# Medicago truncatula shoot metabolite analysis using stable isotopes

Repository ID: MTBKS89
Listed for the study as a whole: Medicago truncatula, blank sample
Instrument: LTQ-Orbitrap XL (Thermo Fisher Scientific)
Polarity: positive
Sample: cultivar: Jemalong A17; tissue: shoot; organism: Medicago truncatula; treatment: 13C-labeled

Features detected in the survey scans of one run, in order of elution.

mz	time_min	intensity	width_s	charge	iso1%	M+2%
1219.589	26.11	1.9e5	7	1	47	-
452.272	26.11	1.8e5	9	-	-	-
451.269	26.11	1.6e5	9	-	-	-
450.266	26.11	1.3e5	9	-	-	-
1127.491	26.14	4.6e5	11	1	58	-
827.408	26.14	3.0e5	11	1	52	-
592.745	26.14	2.6e5	7	2	62	-
971.450	26.14	2.5e5	9	1	50	-
631.349	26.14	2.0e5	11	-	-	-
649.360	26.14	1.5e5	11	-	-	-
105.091	26.14	1.4e5	9	-	-	-
677.355	26.18	3.0e5	11	1	40	-
417.130	26.18	2.0e5	11	-	-	-
780.345	26.18	1.6e5	9	2	78	-
1150.567	26.18	1.5e5	9	1	64	-
430.248	26.22	6.7e5	11	-	-	-
463.296	26.22	6.6e5	11	1	9	-
436.207	26.22	5.9e5	8	-	-	-
227.593	26.22	5.3e5	8	-	-	-
228.094	26.22	5.1e5	11	-	-	-
849.486	26.22	4.6e5	8	-	-	-
848.482	26.22	4.6e5	8	-	-	-
412.218	26.22	4.5e5	11	-	-	-
850.489	26.22	4.0e5	8	1	54	-
356.155	26.22	3.6e5	11	-	-	-
228.596	26.22	3.4e5	8	-	-	-
227.091	26.22	3.4e5	8	-	-	-
435.204	26.22	3.3e5	8	2	60	-
847.479	26.22	3.2e5	8	-	-	-
429.244	26.22	3.1e5	11	-	-	-
846.476	26.22	2.7e5	8	-	-	-
339.148	26.22	2.4e5	11	-	-	-
411.215	26.22	2.1e5	11	-	-	-
226.589	26.22	2.0e5	8	-	-	-
458.279	26.22	1.9e5	11	-	-	-
325.151	26.22	1.6e5	11	-	-	-
355.152	26.22	1.5e5	11	-	-	-
324.147	26.22	1.5e5	11	-	-	-
428.241	26.22	1.2e5	8	-	-	-
340.151	26.25	4.9e5	11	-	-	-
459.283	26.25	3.7e5	11	-	-	-
665.391	26.32	5.8e5	14	1	51	18
651.375	26.32	3.9e5	12	1	46	16
1136.587	26.32	3.9e5	12	1	60	43
681.386	26.32	2.1e5	12	1	55	18
945.471	26.32	1.9e5	12	-	-	-
279.108	26.32	1.7e5	14	-	-	-
941.476	26.32	1.4e5	12	1	63	29
929.476	26.37	5.6e5	12	1	61	28
121.281	26.37	4.1e5	12	-	-	-
121.393	26.37	2.8e5	12	-	-	-
1111.005	26.37	2.6e5	10	2	81	-
106.610	26.37	2.4e5	12	-	-	-
123.173	26.37	2.2e5	12	-	-	-
573.204	26.37	1.8e5	12	-	-	-
441.161	26.37	1.8e5	12	-	-	-
106.721	26.37	1.4e5	10	-	-	-
121.504	26.37	1.3e5	10	-	-	-
1129.656	26.37	1.3e5	19	-	-	-
493.279	26.45	1.2e5	7	-	-	-
841.423	26.49	6.6e5	9	1	46	14
1134.673	26.49	5.5e5	9	1	112	110
1152.703	26.49	4.4e5	9	1	86	80
995.448	26.49	4.3e5	9	1	50	19
1133.670	26.49	4.2e5	12	-	-	-
1151.700	26.49	3.7e5	9	-	-	-
506.210	26.49	3.6e5	9	2	46	-
1132.667	26.49	3.4e5	12	-	-	-
677.354	26.49	3.0e5	9	1	44	-
1131.663	26.49	2.6e5	14	-	-	-
827.408	26.49	2.4e5	9	1	43	-
999.621	26.49	2.4e5	19	1	95	83
526.723	26.49	2.4e5	9	2	69	-
586.814	26.49	2.3e5	9	2	94	-
1149.694	26.49	2.3e5	12	1	111	-
631.349	26.49	2.1e5	9	-	-	-
998.617	26.49	2.1e5	21	-	-	-
1130.660	26.49	1.6e5	17	-	-	-
649.360	26.49	1.6e5	9	-	-	-
586.312	26.49	1.5e5	9	-	-	-
1148.690	26.49	1.5e5	17	-	-	-
545.420	26.49	1.4e5	17	-	-	-
1018.524	26.49	1.4e5	9	-	-	-
544.416	26.49	1.2e5	21	-	-	-
585.810	26.49	1.2e5	12	-	-	-
1105.545	26.56	3.6e5	9	1	59	-
769.163	26.56	1.8e5	9	1	45	-
501.322	26.64	6.7e5	10	1	33	11
981.468	26.64	6.2e5	12	1	57	26
651.375	26.64	4.5e5	10	1	39	-
681.386	26.64	4.3e5	10	1	50	16
499.220	26.64	4.3e5	12	2	61	-
106.610	26.64	3.5e5	10	-	-	-
519.734	26.64	3.3e5	12	2	67	-
1043.439	26.64	3.1e5	12	1	66	30
455.316	26.64	2.9e5	10	1	38	-
106.721	26.64	2.1e5	10	-	-	-
1004.544	26.64	2.0e5	10	1	61	-
540.247	26.64	2.0e5	12	2	68	-
441.161	26.64	2.0e5	12	-	-	-
997.614	26.64	1.9e5	19	-	-	-
996.610	26.64	1.9e5	21	-	-	-
108.502	26.64	1.8e5	10	-	-	-
965.507	26.64	1.7e5	10	1	54	39
995.607	26.64	1.7e5	19	-	-	-
994.604	26.64	1.6e5	12	-	-	-
993.600	26.64	1.3e5	10	-	-	-
605.370	26.64	1.2e5	10	-	-	-
992.417	26.68	5.7e5	10	1	52	17
107.070	26.68	1.4e5	15	-	-	-
208.191	26.68	1.3e5	12	-	-	-
1001.461	26.72	1.9e5	10	-	-	-
829.274	26.76	2.3e5	12	-	-	-
831.280	26.76	2.3e5	12	-	-	-
830.277	26.76	2.2e5	12	-	-	-
832.284	26.76	2.1e5	12	1	72	42
828.270	26.76	1.5e5	12	-	-	-
827.267	26.76	1.2e5	12	-	-	-
987.481	26.85	6.3e5	10	1	61	-
1027.616	26.85	2.9e5	10	1	92	85
1026.613	26.85	2.5e5	10	-	-	-
1025.609	26.85	1.8e5	7	-	-	-
1024.606	26.85	1.5e5	12	-	-	-
513.218	26.85	1.3e5	7	-	-	-
1044.642	26.89	3.0e5	10	1	99	92
1043.639	26.89	2.6e5	10	-	-	-
1042.636	26.89	2.5e5	10	-	-	-
1041.632	26.89	1.8e5	10	-	-	-
825.429	26.89	1.4e5	10	-	-	-
1040.629	26.89	1.4e5	10	-	-	-
1400.636	26.93	2.5e5	10	1	82	-
1136.551	26.93	1.4e5	12	1	52	-
975.518	26.93	1.3e5	10	-	-	-
102.128	26.97	2.0e5	21	1	6	-
495.250	27.01	3.8e5	9	-	-	-
494.247	27.01	3.4e5	9	-	-	-
496.253	27.01	2.9e5	9	1	51	14
493.243	27.01	2.5e5	9	-	-	-
125.986	27.01	2.3e5	49	-	-	-
492.240	27.01	1.5e5	9	-	-	-
302.197	27.01	1.3e5	31	1	16	-
167.013	27.05	3.7e5	46	1	6	-
674.410	27.05	1.2e5	9	-	-	-
647.273	27.12	2.0e5	11	1	48	25
524.204	27.12	1.4e5	11	1	53	52
1136.551	27.16	1.2e5	9	1	57	-
532.316	27.20	6.3e5	9	-	-	-
490.268	27.20	5.4e5	9	-	-	-
510.244	27.20	5.3e5	9	-	-	-
502.278	27.20	4.9e5	11	-	-	-
514.257	27.20	4.6e5	9	1	11	-
491.272	27.20	4.5e5	9	-	-	-
489.265	27.20	4.1e5	9	-	-	-
531.313	27.20	3.7e5	9	-	-	-
996.556	27.20	3.5e5	9	1	82	66
509.240	27.20	3.4e5	9	-	-	-
995.553	27.20	3.1e5	9	-	-	-
488.262	27.20	2.9e5	9	-	-	-
994.550	27.20	2.7e5	9	-	-	-
501.275	27.20	2.5e5	9	-	-	-
492.275	27.20	2.4e5	9	1	10	-
993.546	27.20	2.3e5	9	-	-	-
257.088	27.20	2.1e5	9	-	-	-
256.084	27.20	2.1e5	9	-	-	-
530.309	27.20	2.0e5	9	-	-	-
255.081	27.20	1.9e5	9	-	-	-
487.258	27.20	1.6e5	9	-	-	-
700.428	27.20	1.5e5	11	1	40	-
254.078	27.20	1.4e5	9	-	-	-
129.128	27.20	1.4e5	9	-	-	-
264.109	27.20	1.3e5	9	-	-	-
528.216	27.20	1.3e5	11	-	-	-
529.219	27.20	1.2e5	11	1	55	-
264.611	27.20	1.2e5	9	-	-	-
265.113	27.20	1.2e5	13	-	-	-
572.250	27.23	1.5e5	7	2	52	-
1150.603	27.27	1.2e5	13	1	75	-
1268.594	27.31	2.9e5	9	1	53	20
1251.567	27.31	1.5e5	11	1	64	-
596.314	27.34	5.9e5	9	-	-	-
595.311	27.34	4.3e5	9	-	-	-
594.307	27.34	3.7e5	9	-	-	-
629.362	27.34	3.5e5	9	-	-	-
628.359	27.34	3.3e5	9	-	-	-
606.286	27.34	3.0e5	9	-	-	-
605.283	27.34	3.0e5	9	-	-	-
593.304	27.34	3.0e5	9	-	-	-
627.356	27.34	2.8e5	9	-	-	-
592.301	27.34	2.5e5	9	-	-	-
604.280	27.34	2.4e5	9	-	-	-
630.366	27.34	2.3e5	9	1	45	-
607.290	27.34	1.9e5	9	1	42	-
626.352	27.34	1.8e5	9	-	-	-
603.276	27.34	1.6e5	9	-	-	-
591.297	27.34	1.6e5	9	-	-	-
625.349	27.34	1.3e5	9	-	-	-
177.149	27.34	1.3e5	13	-	-	-
508.389	27.34	1.2e5	11	-	-	-
559.186	27.38	4.3e5	9	-	-	-
558.183	27.38	4.2e5	9	-	-	-
560.189	27.38	3.7e5	9	-	-	-
557.179	27.38	3.5e5	9	-	-	-
561.193	27.38	3.1e5	9	-	-	-
566.209	27.38	2.5e5	9	-	-	-
556.176	27.38	2.5e5	9	-	-	-
569.220	27.38	2.4e5	11	-	-	-
562.196	27.38	2.4e5	9	-	-	-
568.216	27.38	2.4e5	11	-	-	-
567.213	27.38	2.3e5	9	-	-	-
563.199	27.38	2.1e5	9	-	-	-
565.206	27.38	1.9e5	9	-	-	-
570.223	27.38	1.9e5	9	-	-	-
564.203	27.38	1.7e5	9	-	-	-
593.220	27.38	1.6e5	11	-	-	-
594.223	27.38	1.6e5	9	-	-	-
595.226	27.38	1.6e5	9	-	-	-
592.216	27.38	1.5e5	9	-	-	-
555.173	27.38	1.5e5	11	-	-	-
596.230	27.38	1.3e5	9	-	-	-
571.226	27.38	1.2e5	9	1	48	-
501.322	27.41	2.9e5	11	1	32	-
680.402	27.41	2.4e5	9	-	-	-
525.333	27.41	1.3e5	9	-	-	-
524.329	27.41	1.2e5	11	-	-	-
585.309	27.45	3.0e5	12	-	-	-
586.312	27.45	2.3e5	12	-	-	-
663.375	27.45	2.2e5	9	-	-	-
584.305	27.45	2.1e5	12	-	-	-
583.302	27.45	1.8e5	14	-	-	-
587.315	27.45	1.5e5	12	1	50	-
582.298	27.45	1.4e5	12	-	-	-
581.295	27.45	1.3e5	12	-	-	-
1136.551	27.49	6.2e5	9	1	60	23
503.338	27.49	5.5e5	12	1	30	-
1119.524	27.49	4.7e5	9	1	62	24
679.370	27.49	4.7e5	12	1	41	-
1266.613	27.49	4.3e5	12	1	73	37
457.332	27.49	4.0e5	12	1	35	-
825.428	27.49	4.0e5	12	1	45	-
1243.538	27.49	3.6e5	12	1	71	34
1237.587	27.49	3.0e5	12	-	-	-
207.159	27.49	2.3e5	14	-	-	-
579.239	27.49	1.5e5	9	2	53	-
1164.582	27.49	1.4e5	9	1	46	-
137.621	27.49	1.3e5	7	-	-	-
811.413	27.49	1.2e5	12	-	-	-
661.359	27.49	1.2e5	12	-	-	-
491.271	27.53	3.5e5	17	-	-	-
490.268	27.53	3.3e5	17	-	-	-
492.275	27.53	2.6e5	14	-	-	-
489.265	27.53	2.2e5	17	-	-	-
505.279	27.57	2.3e5	12	-	-	-
504.276	27.57	1.6e5	12	-	-	-
535.326	27.57	1.5e5	14	-	-	-
1224.603	27.61	3.7e5	7	1	64	-
506.283	27.61	2.4e5	12	-	-	-
1075.534	27.61	2.0e5	10	1	59	26
488.261	27.61	1.4e5	17	-	-	-
534.322	27.61	1.2e5	14	-	-	-
290.197	27.69	1.2e5	24	1	13	-
507.295	27.77	4.9e5	12	-	-	-
512.250	27.77	1.4e5	12	-	-	-
513.254	27.77	1.3e5	12	-	-	-
508.298	27.81	5.4e5	12	-	-	-
974.498	27.81	3.5e5	12	1	54	-
509.301	27.81	3.4e5	12	1	15	-
506.291	27.81	3.1e5	12	-	-	-
960.518	27.81	2.1e5	9	1	52	-
505.288	27.81	1.9e5	9	-	-	-
536.329	27.81	1.6e5	12	-	-	-
665.391	27.85	2.2e5	12	1	38	-
1120.556	27.89	3.0e5	12	1	67	24
763.421	27.89	2.6e5	9	-	-	-
762.417	27.89	2.4e5	9	-	-	-
1103.529	27.89	2.3e5	12	1	59	23
764.424	27.89	2.2e5	9	1	46	-
761.414	27.89	1.8e5	9	-	-	-
1252.599	27.89	1.5e5	7	-	-	-
1235.572	27.89	1.5e5	14	1	70	-
571.242	27.89	1.2e5	9	2	53	-
564.234	27.93	5.2e5	16	2	63	-
811.413	27.93	2.4e5	16	1	38	13
571.226	27.93	2.0e5	9	1	54	-
570.223	27.93	2.0e5	9	-	-	-
569.220	27.93	1.9e5	9	-	-	-
568.216	27.93	1.6e5	9	-	-	-
560.189	27.93	1.2e5	7	-	-	-
1134.571	27.97	6.3e5	14	1	56	27
1111.496	27.97	5.7e5	16	1	56	22
584.747	27.97	4.8e5	14	2	67	-
1150.688	27.97	4.6e5	12	1	93	79
1148.681	27.97	3.9e5	12	1	101	-
1147.678	27.97	2.9e5	12	-	-	-
1132.658	27.97	2.8e5	9	1	108	98
1131.655	27.97	2.4e5	12	-	-	-
1111.557	27.97	2.3e5	12	1	49	13
1146.675	27.97	2.3e5	12	-	-	-
1130.651	27.97	2.1e5	9	-	-	-
122.949	27.97	1.9e5	14	-	-	-
1145.671	27.97	1.6e5	12	-	-	-
995.599	27.97	1.6e5	12	1	91	103
1129.648	27.97	1.4e5	12	-	-	-
528.422	27.97	1.4e5	9	-	-	-
529.425	27.97	1.3e5	12	-	-	-
1094.530	27.97	1.3e5	12	1	59	-
921.450	27.97	1.2e5	12	1	48	-
527.418	27.97	1.2e5	12	-	-	-
994.595	27.97	1.2e5	12	-	-	-
680.374	28.01	4.0e5	16	1	24	-
661.360	28.01	2.6e5	19	-	-	-
529.175	28.01	2.1e5	12	-	-	-
651.412	28.01	2.1e5	9	-	-	-
530.179	28.01	1.9e5	12	-	-	-
527.169	28.01	1.7e5	12	-	-	-
539.209	28.01	1.7e5	9	-	-	-
538.206	28.01	1.5e5	9	-	-	-
540.212	28.01	1.5e5	9	-	-	-
532.185	28.01	1.5e5	9	1	52	-
531.182	28.01	1.4e5	12	-	-	-
537.202	28.01	1.3e5	12	-	-	-
526.165	28.01	1.2e5	9	-	-	-
541.216	28.01	1.2e5	7	-	-	-
528.172	28.04	1.8e5	12	-	-	-
863.405	28.04	1.8e5	9	-	-	-
864.470	28.04	1.5e5	9	-	-	-
863.467	28.04	1.4e5	9	-	-	-
557.244	28.08	1.9e5	12	2	60	-
1137.712	28.08	1.3e5	9	1	89	-
1075.534	28.12	6.4e5	9	1	48	17
1092.561	28.12	4.8e5	12	1	52	20
476.252	28.16	6.9e5	9	-	-	-
478.259	28.16	5.7e5	9	1	8	-
492.276	28.16	5.2e5	9	-	-	-
475.249	28.16	4.4e5	9	-	-	-
522.314	28.16	4.2e5	11	-	-	-
521.310	28.16	3.5e5	11	-	-	-
491.272	28.16	3.0e5	9	-	-	-
523.317	28.16	2.9e5	11	-	-	-
520.307	28.16	2.4e5	11	-	-	-
386.184	28.16	2.2e5	9	-	-	-
474.246	28.16	2.2e5	9	-	-	-
499.238	28.16	2.1e5	9	-	-	-
387.187	28.16	2.0e5	9	-	-	-
498.234	28.16	2.0e5	9	-	-	-
500.241	28.16	1.7e5	9	-	-	-
388.191	28.16	1.6e5	9	-	-	-
490.269	28.16	1.3e5	9	-	-	-
497.231	28.16	1.3e5	9	-	-	-
1120.564	28.16	1.3e5	14	-	-	-
221.175	28.16	1.3e5	9	-	-	-
385.181	28.16	1.3e5	9	-	-	-
519.304	28.16	1.2e5	11	-	-	-
593.386	28.24	5.8e5	11	-	-	-
598.403	28.24	4.9e5	11	1	48	11
592.383	28.24	3.6e5	11	-	-	-
591.380	28.24	2.4e5	11	-	-	-
590.376	28.24	1.4e5	11	-	-	-
630.430	28.24	1.2e5	11	-	-	-
631.434	28.24	1.2e5	13	-	-	-
518.726	28.27	5.8e5	15	2	55	-
976.444	28.27	5.3e5	13	2	110	-
633.365	28.27	5.3e5	13	1	37	-
649.396	28.27	5.0e5	13	1	37	9
781.439	28.27	3.5e5	15	1	47	10
108.278	28.27	3.3e5	15	-	-	-
485.327	28.27	3.0e5	13	1	29	-
696.397	28.27	2.6e5	13	1	41	-
1436.205	28.27	2.3e5	8	1	50	-
106.386	28.27	2.1e5	13	-	-	-
724.428	28.27	1.9e5	13	1	36	-
1436.706	28.27	1.7e5	8	-	-	-
108.389	28.27	1.7e5	13	-	-	-
439.322	28.27	1.7e5	13	1	37	-
1357.733	28.27	1.6e5	8	1	95	39
1444.718	28.27	1.5e5	8	2	92	-
421.311	28.27	1.4e5	18	1	36	-
1016.508	28.27	1.4e5	11	1	48	24
665.391	28.31	3.8e5	15	1	43	9
635.380	28.31	2.3e5	13	1	40	-
1041.423	28.31	2.2e5	15	1	55	21
960.518	28.38	5.1e5	9	1	57	17
811.449	28.38	1.7e5	9	1	52	-
797.433	28.38	1.3e5	9	-	-	-
965.474	28.38	1.2e5	11	-	-	-
1106.540	28.41	3.0e5	11	1	50	20
1011.630	28.41	2.3e5	11	1	95	93
1010.626	28.41	2.1e5	11	-	-	-
1221.593	28.41	1.8e5	9	1	61	27
1009.623	28.41	1.7e5	9	-	-	-
1089.514	28.41	1.4e5	9	1	58	-
1008.620	28.41	1.4e5	9	-	-	-
512.210	28.53	2.7e5	10	2	58	-
1007.448	28.53	2.1e5	10	1	63	35
1025.600	28.53	1.6e5	10	1	82	78
1030.524	28.53	1.2e5	10	-	-	-
1024.597	28.53	1.2e5	10	-	-	-
959.523	28.57	5.8e5	10	-	-	-
852.431	28.65	3.0e5	12	1	73	36
851.428	28.65	3.0e5	12	-	-	-
971.487	28.65	2.3e5	10	1	64	-
